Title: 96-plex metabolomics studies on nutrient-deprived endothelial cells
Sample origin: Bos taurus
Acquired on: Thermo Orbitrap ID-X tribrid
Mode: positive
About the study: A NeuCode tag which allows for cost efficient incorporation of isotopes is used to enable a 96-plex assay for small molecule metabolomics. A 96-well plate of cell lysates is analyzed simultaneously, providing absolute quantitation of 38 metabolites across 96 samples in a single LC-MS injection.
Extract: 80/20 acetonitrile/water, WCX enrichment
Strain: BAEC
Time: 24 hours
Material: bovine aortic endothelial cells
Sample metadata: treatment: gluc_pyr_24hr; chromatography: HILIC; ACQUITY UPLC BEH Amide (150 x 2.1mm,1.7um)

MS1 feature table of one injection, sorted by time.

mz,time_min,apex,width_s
216.267,7.27,4.8e5,10
212.241,7.27,4.5e5,9
207.228,7.27,4.1e5,17
217.670,7.27,2.3e5,6
207.225,7.27,1.7e5,15
236.277,7.29,6.0e5,5
239.295,7.29,4.8e5,6
239.289,7.29,3.0e5,6
237.276,7.29,2.6e5,5
236.272,7.29,1.8e5,16
243.274,7.29,1.8e5,19
237.332,7.29,1.7e5,9
208.234,7.30,1.0e6,16
213.245,7.30,5.0e5,8
209.219,7.30,2.0e5,10
208.231,7.30,1.7e5,17
212.251,7.30,1.3e5,15
211.232,7.30,1.2e5,10
239.237,7.31,5.4e5,16
235.319,7.31,5.0e5,5
241.209,7.31,4.4e5,5
238.283,7.31,3.7e5,8
239.291,7.31,2.8e5,13
241.171,7.31,2.7e5,3
241.206,7.31,2.1e5,5
241.258,7.31,1.6e5,8
236.237,7.31,1.5e5,11
241.197,7.31,1.5e5,8
239.256,7.31,1.4e5,9
241.305,7.31,1.2e5,11
239.253,7.31,1.1e5,9
251.278,7.31,4.4e5,9
240.301,7.31,3.5e5,18
241.218,7.31,3.1e5,6
251.263,7.31,2.9e5,8
251.260,7.31,2.9e5,9
251.303,7.31,1.6e5,9
241.188,7.31,1.3e5,6
209.240,7.32,1.1e6,10
209.232,7.32,1.6e5,11
241.249,7.34,7.4e5,11
240.191,7.34,5.7e5,8
237.282,7.34,5.5e5,16
241.211,7.34,4.8e5,6
241.200,7.34,3.4e5,6
238.249,7.34,2.3e5,9
241.214,7.34,2.0e5,5
237.246,7.34,1.9e5,9
235.231,7.34,1.8e5,9
241.307,7.34,1.7e5,19
240.206,7.34,1.7e5,8
241.194,7.34,3.4e5,5
240.295,7.34,2.7e5,11
207.219,7.35,1.0e6,20
213.263,7.35,4.8e5,9
217.270,7.35,3.0e5,8
235.270,7.36,4.0e5,16
236.270,7.36,2.1e5,9
242.267,7.36,1.2e5,9
243.271,7.36,2.4e5,13
242.264,7.36,2.1e5,8
212.148,7.37,4.0e5,5
207.231,7.37,1.2e5,23
235.319,7.39,3.3e5,6
238.266,7.39,1.6e5,5
251.233,7.39,2.4e5,9
249.294,7.39,1.4e5,16
244.207,7.39,1.3e5,3
210.244,7.40,4.0e5,18
213.256,7.40,1.9e5,12
212.259,7.40,1.9e5,5
209.226,7.40,1.9e5,13
238.289,7.42,3.1e5,5
236.254,7.42,1.7e5,11
240.279,7.42,1.6e5,6
241.302,7.42,1.4e5,11
236.280,7.42,1.1e5,5
250.226,7.42,6.2e5,9
250.224,7.42,4.8e5,13
251.242,7.42,4.5e5,13
207.222,7.43,2.1e5,24
216.278,7.43,1.2e5,6
240.243,7.44,1.1e6,5
238.267,7.44,1.5e5,9
244.291,7.44,1.2e5,14
251.239,7.44,6.6e5,11
251.230,7.44,3.6e5,9
246.298,7.44,1.3e5,9
216.272,7.45,3.3e5,8
215.269,7.45,3.0e5,13
210.241,7.45,3.0e5,9
212.259,7.45,2.9e5,8
210.226,7.45,2.0e5,13
214.138,7.45,2.0e5,16
217.271,7.45,1.9e5,8
216.263,7.45,1.1e5,8
239.218,7.47,1.4e5,8
245.262,7.47,1.2e5,3
250.249,7.47,4.6e5,8
211.248,7.48,4.7e5,11
210.247,7.48,4.6e5,14
209.219,7.48,4.5e5,11
212.148,7.48,4.4e5,8
208.213,7.48,4.0e5,22
208.226,7.48,3.7e5,11
209.232,7.48,3.6e5,11
212.238,7.48,3.5e5,22
212.252,7.48,2.6e5,21
211.244,7.48,2.3e5,14
208.229,7.48,1.6e5,13
237.224,7.49,2.9e5,30
237.205,7.49,1.2e5,11
249.269,7.50,5.6e5,8
246.256,7.50,3.2e5,11
244.211,7.50,2.3e5,5
246.253,7.50,1.5e5,14
245.268,7.50,1.5e5,8
245.262,7.52,2.6e5,5
239.248,7.52,2.1e5,5
239.289,7.52,1.3e5,8
241.240,7.52,2.4e5,9
217.237,7.53,6.0e5,33
210.237,7.53,1.6e5,14
217.278,7.53,1.3e5,11
217.200,7.53,1.2e5,8
238.294,7.55,1.2e5,17
244.258,7.55,1.1e5,6
215.260,7.56,8.9e5,11
207.210,7.56,4.3e5,8
217.240,7.56,3.7e5,25
208.216,7.56,3.7e5,9
215.227,7.56,3.5e5,25
209.222,7.56,3.2e5,13
216.231,7.56,3.0e5,20
212.256,7.56,2.7e5,11
217.282,7.56,1.9e5,9
242.256,7.57,2.4e5,8
243.189,7.57,2.0e5,8
236.224,7.57,1.1e5,9
251.270,7.57,2.8e5,6
211.235,7.58,7.2e5,6
212.244,7.58,3.7e5,8
214.259,7.58,2.1e5,5
210.235,7.58,2.0e5,11
215.266,7.58,1.8e5,17
209.228,7.58,1.7e5,11
211.256,7.58,1.2e5,16
237.282,7.60,1.8e5,14
235.309,7.60,1.1e5,6
234.306,7.63,4.5e5,9
238.289,7.63,1.8e5,11
238.224,7.63,1.6e5,6
244.246,7.63,1.1e5,16
210.231,7.63,2.3e5,9
217.145,7.63,2.0e5,20
210.247,7.63,1.9e5,11
243.265,7.65,2.6e5,5
245.217,7.65,1.9e5,3
249.298,7.65,1.2e5,6
213.253,7.66,4.4e5,9
212.246,7.66,4.3e5,6
240.248,7.68,7.0e5,33
240.245,7.68,5.0e5,3
240.243,7.68,2.7e5,3
251.270,7.68,4.2e5,17
242.243,7.68,2.3e5,6
242.249,7.68,2.0e5,6
245.218,7.68,1.6e5,3
209.242,7.69,1.8e5,6
245.295,7.70,1.1e6,3
239.242,7.70,5.2e5,9
237.233,7.70,4.3e5,8
239.240,7.70,4.3e5,16
239.230,7.70,3.1e5,8
240.236,7.70,1.5e5,5
243.288,7.70,1.2e6,3
245.276,7.70,2.1e5,3
244.211,7.70,2.0e5,21
251.273,7.70,1.4e5,16
214.266,7.71,1.2e5,17
241.257,7.73,7.9e5,11
243.249,7.73,3.9e5,13
239.246,7.73,1.6e5,14
238.239,7.73,1.5e5,9
237.220,7.73,1.2e5,8
242.261,7.73,1.1e6,9
242.259,7.73,5.0e5,8
242.243,7.73,3.1e5,11
245.218,7.73,1.3e5,3
211.208,7.74,1.4e5,9
211.238,7.74,1.4e5,5
240.249,7.76,8.6e5,11
244.289,7.76,7.4e5,5
238.224,7.76,4.4e5,11
245.268,7.76,3.1e5,9
238.237,7.76,2.0e5,11
246.265,7.76,2.5e5,11
246.290,7.76,1.5e5,11
249.305,7.76,1.3e5,8
247.297,7.76,1.2e5,5
